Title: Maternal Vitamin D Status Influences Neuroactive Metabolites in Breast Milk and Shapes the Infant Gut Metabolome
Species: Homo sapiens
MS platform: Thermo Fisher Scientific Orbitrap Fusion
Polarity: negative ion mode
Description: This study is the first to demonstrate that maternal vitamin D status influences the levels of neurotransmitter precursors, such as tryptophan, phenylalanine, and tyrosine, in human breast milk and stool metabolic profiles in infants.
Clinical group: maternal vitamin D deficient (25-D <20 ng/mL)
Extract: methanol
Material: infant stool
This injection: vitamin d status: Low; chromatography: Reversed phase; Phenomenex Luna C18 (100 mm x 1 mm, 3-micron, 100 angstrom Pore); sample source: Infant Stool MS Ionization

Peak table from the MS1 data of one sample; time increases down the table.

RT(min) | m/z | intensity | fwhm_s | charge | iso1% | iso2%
5.63 | 145.0506 | 3.5e4 | 3 | - | - | -
5.65 | 121.0294 | 4.1e4 | 5 | - | - | -
5.65 | 351.1123 | 2.3e4 | 20 | - | - | -
5.65 | 103.0400 | 1.9e4 | 91 | - | - | -
5.66 | 114.9340 | 3.2e4 | 4 | - | - | -
5.66 | 146.9233 | 1.9e4 | 15 | - | - | -
5.67 | 145.9308 | 1.1e5 | 6 | - | - | -
5.68 | 117.9286 | 8.4e4 | 17 | - | - | -
5.69 | 144.0666 | 5.9e4 | 3 | - | - | -
5.69 | 123.9464 | 2.3e4 | 21 | - | - | -
5.70 | 114.9340 | 3.8e4 | 8 | - | - | -
5.70 | 261.8510 | 7.4e4 | 161 | - | - | -
5.72 | 121.0294 | 4.3e4 | 2 | - | - | -
5.74 | 129.0557 | 8.8e4 | 36 | - | - | -
5.74 | 144.0666 | 5.9e4 | 4 | - | - | -
5.75 | 145.9307 | 1.2e5 | 5 | 1 | 4 | -
5.76 | 146.9386 | 7.1e4 | 14 | - | - | -
5.78 | 121.0294 | 4.3e4 | 4 | - | - | -
5.78 | 116.0352 | 1.8e4 | 150 | - | - | -
5.78 | 290.8537 | 1.6e4 | 139 | - | - | -
5.80 | 117.0192 | 9.4e4 | 14 | - | - | -
5.81 | 121.0294 | 4.4e4 | 2 | - | - | -
5.81 | 112.9855 | 4.4e4 | 13 | - | - | -
5.81 | 123.0087 | 1.9e4 | 136 | - | - | -
5.83 | 145.0506 | 3.7e4 | 10 | - | - | -
5.84 | 144.0666 | 6.0e4 | 8 | - | - | -
5.85 | 257.0780 | 3.6e4 | 24 | - | - | -
5.86 | 145.9308 | 1.1e5 | 6 | - | - | -
5.87 | 129.0557 | 9.0e4 | 12 | - | - | -
5.88 | 121.0294 | 4.3e4 | 5 | - | - | -
5.88 | 123.9464 | 2.2e4 | 7 | - | - | -
5.88 | 202.0844 | 1.6e4 | 20 | - | - | -
5.91 | 114.9340 | 3.4e4 | 21 | - | - | -
5.93 | 177.0405 | 3.0e4 | 112 | - | - | -
5.94 | 146.9386 | 7.7e4 | 7 | - | - | -
5.94 | 174.9561 | 2.4e4 | 39 | - | - | -
5.95 | 320.0620 | 1.7e4 | 59 | - | - | -
5.96 | 115.9206 | 2.1e4 | 59 | - | - | -
5.97 | 478.2042 | 2.0e4 | 25 | - | - | -
5.97 | 146.9233 | 1.9e4 | 46 | - | - | -
